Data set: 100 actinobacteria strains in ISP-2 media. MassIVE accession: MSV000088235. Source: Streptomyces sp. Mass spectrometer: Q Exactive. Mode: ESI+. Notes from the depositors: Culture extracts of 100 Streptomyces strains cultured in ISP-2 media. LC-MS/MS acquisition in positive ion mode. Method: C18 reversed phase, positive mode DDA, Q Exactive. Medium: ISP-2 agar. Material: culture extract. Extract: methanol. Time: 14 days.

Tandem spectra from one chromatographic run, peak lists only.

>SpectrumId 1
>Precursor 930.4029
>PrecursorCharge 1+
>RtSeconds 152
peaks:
(178.0791, 4)
(177.0758, 100)
(159.0652, 14)
(145.0496, 9)
(129.0546, 5)
(127.0390, 16)

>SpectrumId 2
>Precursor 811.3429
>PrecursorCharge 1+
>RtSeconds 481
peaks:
(811.3450, 34)
(551.5029, 6)
(473.0877, 5)
(446.0598, 9)
(445.0566, 100)
(427.0815, 4)
(427.0459, 15)
(400.0546, 5)
(399.0512, 61)
(127.0866, 3)

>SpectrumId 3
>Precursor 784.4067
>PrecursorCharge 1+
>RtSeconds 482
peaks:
(784.4068, 57)
(405.1062, 8)
(404.1030, 100)
(386.0926, 2)
(381.3109, 8)
(358.0975, 13)
(171.0763, 4)
(145.0970, 3)

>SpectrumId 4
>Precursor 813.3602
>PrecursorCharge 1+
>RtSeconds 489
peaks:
(813.3605, 15)
(434.0594, 10)
(433.0566, 100)
(415.0461, 5)
(387.0512, 23)
(381.3112, 5)
(171.0764, 3)
(145.0971, 2)

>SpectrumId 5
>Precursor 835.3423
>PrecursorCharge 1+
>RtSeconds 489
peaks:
(835.3428, 100)
(496.0662, 2)
(456.0428, 4)
(455.0388, 53)
(421.3054, 2)
(411.0494, 2)
(404.2975, 2)
(403.2933, 14)
(387.2990, 2)
(385.2828, 3)

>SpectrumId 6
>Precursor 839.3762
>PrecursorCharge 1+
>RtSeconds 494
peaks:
(839.3756, 15)
(579.5347, 19)
(473.0870, 4)
(434.0596, 10)
(433.0569, 100)
(427.0819, 3)
(415.0462, 5)
(407.3279, 3)
(387.0515, 22)
(171.0765, 2)

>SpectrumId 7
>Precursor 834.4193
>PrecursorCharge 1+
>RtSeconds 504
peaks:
(834.4202, 100)
(467.1112, 3)
(444.0953, 1)
(432.3275, 2)
(431.3242, 16)
(427.0882, 4)
(426.0852, 52)
(398.0901, 2)
(380.0798, 1)
(123.0414, 1)

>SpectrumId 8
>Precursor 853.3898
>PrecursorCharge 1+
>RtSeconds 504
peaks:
(853.3917, 15)
(593.5508, 12)
(434.0596, 7)
(433.0568, 100)
(421.3424, 3)
(415.0461, 4)
(387.0514, 23)
(171.0765, 2)
(145.0971, 3)

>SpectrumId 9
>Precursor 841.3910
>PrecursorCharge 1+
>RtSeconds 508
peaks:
(841.3914, 16)
(434.0595, 9)
(433.0567, 100)
(415.0461, 5)
(409.3423, 5)
(387.0512, 22)
(171.0764, 3)
(145.0971, 2)

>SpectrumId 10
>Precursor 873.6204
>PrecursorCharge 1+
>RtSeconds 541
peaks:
(496.3394, 4)
(482.3235, 4)
(456.3163, 14)
(455.3130, 99)
(442.3008, 10)
(441.2974, 100)

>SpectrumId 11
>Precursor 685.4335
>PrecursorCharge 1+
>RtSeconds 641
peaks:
(685.4272, 100)
(617.5098, 12)
(391.1630, 5)
(325.1608, 5)
(223.0937, 6)
(209.0782, 8)
(195.0988, 7)
(193.0832, 7)
(137.0572, 11)
(123.0416, 25)

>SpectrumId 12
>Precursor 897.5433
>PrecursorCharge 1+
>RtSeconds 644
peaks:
(897.5437, 41)
(599.2570, 2)
(437.2033, 3)
(328.0171, 3)
(305.0008, 4)
(287.9938, 4)
(286.9903, 100)
(268.9795, 2)

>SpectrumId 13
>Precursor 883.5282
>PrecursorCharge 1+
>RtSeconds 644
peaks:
(883.5279, 41)
(599.2568, 2)
(437.2038, 3)
(328.0171, 3)
(305.0007, 5)
(287.9935, 3)
(286.9903, 100)
(268.9796, 3)

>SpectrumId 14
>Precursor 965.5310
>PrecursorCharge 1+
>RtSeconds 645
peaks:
(898.5470, 28)
(897.5435, 100)
(896.5295, 4)
(883.5264, 5)
(328.0164, 4)
(308.9721, 13)
(305.0006, 4)
(287.9934, 4)
(286.9903, 97)
(226.9518, 4)

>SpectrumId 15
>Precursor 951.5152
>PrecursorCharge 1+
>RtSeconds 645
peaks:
(905.6202, 7)
(905.2875, 7)
(884.5312, 29)
(883.5275, 100)
(308.9720, 12)
(305.0009, 4)
(292.9982, 4)
(286.9903, 87)
(271.0165, 4)
(226.9514, 6)
